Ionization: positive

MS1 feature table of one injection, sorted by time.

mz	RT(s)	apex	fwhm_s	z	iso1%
135.946	10	1.8e1	12	-	-
143.963	10	2.7e1	13	-	-
142.965	11	1.8e1	6	-	-
145.933	21	3.4e1	5	-	-
135.944	21	1.7e1	6	-	-
135.950	24	1.7e1	4	-	-
143.959	25	3.2e1	3	-	-
241.887	25	2.1e1	13	-	-
117.936	29	3.0e1	10	-	-
135.945	29	1.9e1	7	-	-
145.936	29	3.6e1	15	-	-
145.931	30	2.4e1	5	-	-
186.958	30	2.9e1	5	-	-
143.958	33	2.4e1	5	-	-
258.887	35	1.6e1	6	-	-
114.971	39	1.8e1	5	-	-
128.954	39	4.5e1	3	-	-
146.167	41	4.9e1	5	-	-
498.909	42	6.0e1	4	-	-
614.876	42	5.9e1	3	-	-
675.814	42	4.2e1	3	-	-
871.814	42	3.6e1	4	-	-
242.000	42	2.8e1	3	-	-
285.900	42	2.7e1	4	-	-
454.898	42	2.7e1	3	-	-
674.819	43	7.0e1	3	-	-
411.927	43	6.3e1	3	-	-
755.844	43	6.3e1	2	1	66
452.900	43	6.3e1	4	-	-
450.903	43	6.3e1	3	-	-
496.908	43	6.2e1	4	-	-
483.852	43	6.0e1	4	-	-
611.895	43	5.7e1	2	-	-
481.854	43	5.3e1	3	-	-
785.819	43	5.2e1	3	-	-
682.828	43	4.9e1	3	1	62
133.002	43	4.3e1	3	-	-
482.857	43	4.1e1	3	-	-
726.870	43	3.9e1	3	-	-
446.831	43	3.8e1	4	-	-
222.911	43	3.5e1	4	-	-
116.986	43	3.4e1	4	-	-
271.946	43	3.4e1	3	-	-
872.804	43	3.2e1	3	-	-
130.019	43	2.9e1	5	-	-
568.839	43	2.5e1	3	-	-
930.762	43	2.1e1	3	-	-
715.810	43	1.9e1	3	-	-
269.953	43	7.2e1	3	-	-
441.879	43	7.2e1	3	-	-
445.831	43	6.3e1	3	-	-
296.945	43	6.0e1	5	-	-
215.916	43	5.9e1	4	-	-
123.042	43	5.4e1	5	-	-
703.784	43	5.4e1	3	-	-
443.882	43	4.8e1	3	-	-
529.873	43	4.7e1	4	-	-
327.896	43	4.7e1	3	-	-
497.911	43	4.6e1	4	-	-
117.948	43	4.4e1	3	-	-
584.896	43	4.3e1	4	-	-
442.876	43	4.1e1	3	-	-
451.902	43	3.9e1	3	-	-
152.037	43	3.4e1	4	-	-
713.805	43	3.3e1	3	-	-
330.852	43	3.2e1	4	-	-
752.850	43	3.0e1	2	-	-
727.855	43	2.9e1	3	-	-
500.899	43	2.8e1	3	-	-
680.835	43	2.6e1	3	-	-
538.887	43	2.4e1	3	-	-
637.817	43	2.4e1	3	-	-
153.034	43	2.4e1	4	-	-
697.889	43	2.3e1	3	-	-
903.770	43	2.2e1	3	1	70
698.873	43	2.1e1	3	-	-
513.815	43	2.1e1	4	-	-
725.863	43	1.8e1	4	-	-
816.781	43	1.6e1	3	-	-
985.801	43	1.5e1	3	-	-
416.874	44	6.5e1	4	-	-
100.026	44	6.0e1	5	-	-
300.908	44	4.4e1	4	-	-
105.004	44	3.4e1	5	-	-
900.785	44	3.3e1	4	-	-
368.881	44	2.7e1	4	-	-
156.017	44	2.2e1	4	-	-
226.900	44	1.9e1	3	-	-
276.875	47	6.2e1	3	-	-
376.809	47	5.6e1	2	-	-
462.767	48	6.4e1	3	-	-
1116.434	48	7.1e1	2	-	-
187.033	50	4.9e1	2	-	-
348.776	50	7.0e1	4	-	-
134.048	50	5.9e1	13	-	-
310.823	51	7.5e1	4	-	-
120.066	51	5.5e1	4	-	-
285.018	51	1.9e1	3	-	-
252.976	52	7.5e1	4	-	-
203.052	52	4.9e1	4	-	-
177.063	52	3.8e1	5	-	-
118.087	52	3.8e1	2	-	-
388.907	52	2.9e1	3	-	-
249.036	53	6.2e1	4	-	-
277.037	53	3.4e1	3	-	-
564.220	53	7.0e1	2	-	-
221.030	53	2.5e1	4	-	-
264.023	55	5.4e1	7	-	-
462.186	55	4.8e1	4	-	-
448.165	55	4.1e1	5	-	-
152.058	56	7.3e1	3	-	-
618.232	56	6.9e1	3	-	-
885.251	56	6.8e1	2	-	-
279.049	56	6.2e1	4	-	-
432.175	56	5.8e1	2	-	-
187.111	56	4.4e1	2	-	-
115.040	56	4.2e1	4	-	-
1038.335	56	2.6e1	3	-	-
136.063	56	6.7e1	2	-	-
696.219	56	5.9e1	3	-	-
835.263	56	5.8e1	3	-	-
268.100	56	5.6e1	3	-	-
174.080	56	4.8e1	2	-	-
322.084	56	4.3e1	4	-	-
900.216	56	4.1e1	3	-	-
867.784	56	3.9e1	3	-	-
1570.496	56	3.5e1	3	-	-
305.137	56	3.0e1	6	-	-
712.698	56	2.8e1	2	-	-
120.064	56	2.1e1	6	-	-
576.101	57	6.9e1	4	-	-
541.136	57	5.3e1	4	-	-
337.088	57	4.8e1	2	-	-
558.088	57	4.4e1	3	-	-
1543.364	57	5.6e1	3	-	-
673.180	57	4.8e1	4	-	-
1141.228	57	4.3e1	3	-	-
354.107	57	3.6e1	3	-	-
381.775	57	3.1e1	4	-	-
455.109	58	4.8e1	4	-	-
805.180	58	3.8e1	6	-	-
204.137	58	5.8e1	4	-	-
455.015	58	4.4e1	8	-	-
120.068	58	2.0e1	8	-	-
860.135	59	3.0e1	6	-	-
837.132	59	3.0e1	10	-	-
102.057	59	2.2e1	8	-	-
980.115	59	2.0e1	4	-	-
169.016	59	6.4e1	4	-	-
227.017	59	5.7e1	4	-	-
607.091	59	2.9e1	3	-	-
501.033	59	2.9e1	3	-	-
314.079	59	1.6e1	4	-	-
138.055	59	1.5e1	3	-	-
569.120	60	3.8e1	3	-	-
499.114	60	3.7e1	11	-	-
759.000	60	2.2e1	2	-	-
277.970	60	1.5e1	5	-	-
143.035	60	2.7e1	5	-	-
354.102	60	1.8e1	8	-	-
175.115	60	1.7e1	3	-	-
860.117	61	3.5e1	6	-	-
184.075	61	2.4e1	7	-	-
384.082	61	6.3e1	3	-	-
874.077	61	2.9e1	5	-	-
843.141	61	2.7e1	5	-	-
897.089	61	1.9e1	6	-	-
777.125	62	2.8e1	5	-	-
396.036	62	6.1e1	9	-	-
519.010	62	2.7e1	3	-	-
457.015	62	2.3e1	3	-	-
174.888	62	2.0e1	5	-	-
489.194	63	5.4e1	4	-	-
738.150	63	5.2e1	5	-	-
495.019	63	3.3e1	10	-	-
433.018	63	3.3e1	8	-	-
501.039	63	2.5e1	5	-	-
623.073	63	2.4e1	3	-	-
275.994	63	4.8e1	8	-	-
476.165	63	4.6e1	5	-	-
396.039	64	5.8e1	19	-	-
265.017	65	3.5e1	4	-	-
335.069	65	2.3e1	6	-	-
486.041	65	1.6e1	8	-	-
145.055	66	1.4e1	3	-	-
231.978	67	1.5e1	2	-	-
531.066	67	2.1e1	7	-	-
494.024	67	2.0e1	6	-	-
321.964	68	2.2e1	5	-	-
264.027	69	2.6e1	9	-	-
433.031	69	2.0e1	4	-	-
275.996	69	3.7e1	6	-	-
489.197	69	1.8e1	6	-	-
205.952	70	2.1e1	5	-	-
495.019	70	2.9e1	3	-	-
384.086	70	1.9e1	3	-	-
123.049	70	1.4e1	4	-	-
139.038	71	1.4e1	6	-	-
189.042	71	1.6e1	9	-	-
145.051	71	1.6e1	7	-	-
230.996	72	1.7e1	3	-	-
102.054	72	1.6e1	11	-	-
490.181	73	1.7e1	5	-	-
363.007	73	4.2e1	6	-	-
325.045	74	4.4e1	3	-	-
261.048	75	1.8e1	5	-	-
128.954	76	1.7e1	6	-	-
150.062	76	1.6e1	4	-	-
277.027	77	3.0e1	3	-	-
115.041	77	1.8e1	15	-	-
174.077	78	1.9e1	2	-	-
127.042	78	1.8e1	8	-	-
514.132	78	5.6e1	3	-	-
247.044	78	4.2e1	2	-	-
113.964	78	2.0e1	11	-	-
365.104	79	5.8e1	10	-	-
460.207	79	5.6e1	3	-	-
115.046	79	2.3e1	4	-	-
189.040	79	1.8e1	19	-	-
261.062	80	6.5e1	3	-	-
136.063	80	6.2e1	4	-	-
146.093	80	5.9e1	3	-	-
386.029	80	4.3e1	2	-	-
112.050	80	4.1e1	3	-	-
130.089	80	2.0e1	2	-	-
261.057	80	5.1e1	12	-	-
278.041	80	1.5e1	4	-	-
393.992	81	1.8e1	6	-	-
139.004	81	3.5e1	7	-	-
230.994	82	2.4e1	4	-	-
158.962	82	2.3e1	10	-	-
130.971	82	1.6e1	5	-	-
391.976	83	2.0e1	3	-	-
141.961	84	2.5e1	5	-	-
113.963	84	2.1e1	9	-	-
104.054	85	4.7e1	5	-	-
314.982	85	1.5e1	3	-	-
269.970	85	1.9e1	5	-	-
465.978	86	2.4e1	4	-	-
348.074	86	6.0e1	6	-	-
165.058	86	3.4e1	7	-	-
419.965	87	2.6e1	6	-	-
113.967	87	2.1e1	3	-	-
329.930	88	1.8e1	4	-	-
123.045	89	4.3e1	6	-	-
123.008	89	2.6e1	3	-	-
137.047	89	1.4e1	4	-	-
125.025	90	7.3e1	5	-	-
222.063	90	6.1e1	4	-	-
382.020	90	2.1e1	4	-	-
157.016	90	4.2e1	16	-	-
452.988	90	4.2e1	5	-	-
440.986	91	6.6e1	3	-	-
111.009	91	4.9e1	4	-	-
230.992	91	4.1e1	4	-	-
588.067	91	2.9e1	4	-	-
215.019	91	7.5e1	3	-	-
391.979	91	2.9e1	3	-	-
451.985	91	2.2e1	4	-	-
683.934	91	1.6e1	3	-	-
408.010	91	1.5e1	7	-	-
675.183	91	1.5e1	4	-	-
229.154	92	4.2e1	3	-	-
261.063	92	3.9e1	13	-	-
175.115	92	1.7e1	6	-	-
215.015	93	3.1e1	2	-	-
130.970	94	3.1e1	4	-	-
113.965	94	3.0e1	7	-	-
128.952	94	1.9e1	4	-	-
130.051	95	6.2e1	13	-	-
396.046	96	1.5e1	4	-	-
275.993	96	2.4e1	8	-	-
127.043	97	1.5e1	10	-	-
128.954	98	2.9e1	11	-	-
143.966	98	1.5e1	3	-	-
228.968	100	3.8e1	3	-	-
182.085	101	3.7e1	4	-	-
261.055	102	1.9e1	3	-	-
186.961	103	1.7e1	10	-	-
158.964	104	6.0e1	12	-	-
275.994	105	2.2e1	4	-	-
128.955	107	3.3e1	8	-	-
128.952	108	3.2e1	9	-	-
348.071	108	3.1e1	4	-	-
148.065	108	1.6e1	7	-	-
348.078	109	2.8e1	6	-	-
124.048	109	2.1e1	9	-	-
261.065	109	2.1e1	6	-	-
121.067	109	1.7e1	9	-	-
141.961	109	5.8e1	7	-	-
538.134	109	3.7e1	7	-	-
696.079	110	4.2e1	3	1	66
130.965	110	2.9e1	5	-	-
190.073	110	1.9e1	3	-	-
338.095	110	1.6e1	5	-	-
816.279	110	2.3e1	4	-	-
635.205	110	1.8e1	2	-	-
290.566	110	1.5e1	5	-	-
229.158	111	5.8e1	3	-	-
416.017	111	4.5e1	2	-	-
229.155	113	5.4e1	4	-	-
290.979	113	3.9e1	3	-	-
666.074	113	5.6e1	5	1	44
119.049	113	5.1e1	4	-	-
298.568	113	2.7e1	3	-	-
381.084	113	2.4e1	4	-	-
409.086	113	2.1e1	3	-	-
152.058	114	5.9e1	4	-	-
290.984	114	4.5e1	3	-	-
245.056	114	1.6e1	4	-	-
241.159	114	5.1e1	5	-	-
189.957	114	4.5e1	5	-	-
130.052	114	4.4e1	4	-	-
213.978	114	2.8e1	5	-	-
221.094	114	2.5e1	2	-	-
328.155	114	2.4e1	3	-	-
259.042	114	2.1e1	5	-	-
290.135	115	3.2e1	3	-	-
260.166	115	5.2e1	4	-	-
247.130	115	3.7e1	4	-	-
130.970	115	3.0e1	6	-	-
113.967	116	3.8e1	15	-	-
233.153	116	3.3e1	3	-	-
170.044	116	3.1e1	3	-	-
142.050	116	1.8e1	3	-	-
169.015	117	5.0e1	5	-	-
462.256	118	2.4e1	4	-	-
252.077	118	2.5e1	4	-	-
121.067	119	3.2e1	5	-	-
411.010	119	1.8e1	3	-	-
916.317	120	1.5e1	3	-	-
318.167	120	1.4e1	3	-	-
229.156	121	2.9e1	7	-	-
288.208	121	2.4e1	5	-	-
233.152	122	4.4e1	4	-	-
780.308	122	3.3e1	4	-	-
116.071	122	3.6e1	6	-	-
193.129	122	1.5e1	3	-	-
137.049	124	2.7e1	4	-	-
239.105	125	3.5e1	3	-	-
241.159	125	2.2e1	7	-	-
141.963	126	3.9e1	4	-	-
348.075	126	1.9e1	7	-	-
145.938	126	1.5e1	7	-	-
186.964	129	2.5e1	8	-	-
333.176	129	1.6e1	3	-	-
230.160	129	1.5e1	5	-	-
478.109	130	5.2e1	4	-	-
123.044	130	1.7e1	4	-	-
141.961	131	5.8e1	46	-	-
481.107	131	5.1e1	5	-	-
111.024	133	2.4e1	11	-	-
186.959	134	3.2e1	14	-	-
150.056	134	2.6e1	4	-	-
574.138	134	1.9e1	3	-	-
189.129	134	2.2e1	3	-	-
115.967	135	1.5e1	19	-	-
160.079	136	5.2e1	4	-	-
203.141	136	7.3e1	2	-	-
351.107	137	2.5e1	3	-	-
140.049	139	2.5e1	3	-	-
388.215	139	2.8e1	5	-	-
325.096	139	2.3e1	6	-	-
310.181	139	2.1e1	6	-	-
283.132	141	5.2e1	3	-	-
130.969	141	5.7e1	36	-	-
113.965	142	5.9e1	32	-	-
179.052	142	2.9e1	3	-	-
243.049	142	2.5e1	5	-	-
217.154	144	6.1e1	4	-	-
120.081	144	1.5e1	7	-	-
169.053	146	4.4e1	2	-	-
389.201	147	1.6e1	4	-	-
143.074	147	1.5e1	3	-	-
186.959	147	3.5e1	3	-	-
151.041	147	1.5e1	4	-	-
322.095	148	1.8e1	5	-	-
614.889	150	1.7e1	3	-	-
149.062	153	4.5e1	3	-	-
103.055	153	4.1e1	4	-	-
745.391	154	2.6e1	5	1	29
379.163	155	5.3e1	2	-	-
179.073	155	3.5e1	3	-	-
260.165	155	1.7e1	4	-	-
311.127	156	5.7e1	3	-	-
434.164	156	4.6e1	5	-	-
137.061	156	3.7e1	4	-	-
338.107	157	3.2e1	5	-	-
206.047	157	2.9e1	3	-	-
113.966	157	5.5e1	4	-	-
452.170	157	2.2e1	7	-	-
332.178	157	2.0e1	3	-	-
295.134	158	3.5e1	3	-	-
114.970	158	1.5e1	18	-	-
169.051	158	3.5e1	3	-	-
228.133	158	1.7e1	4	-	-
318.193	159	4.1e1	5	-	-
371.006	159	3.3e1	2	-	-
217.109	159	4.0e1	4	-	-
155.036	159	3.7e1	3	-	-
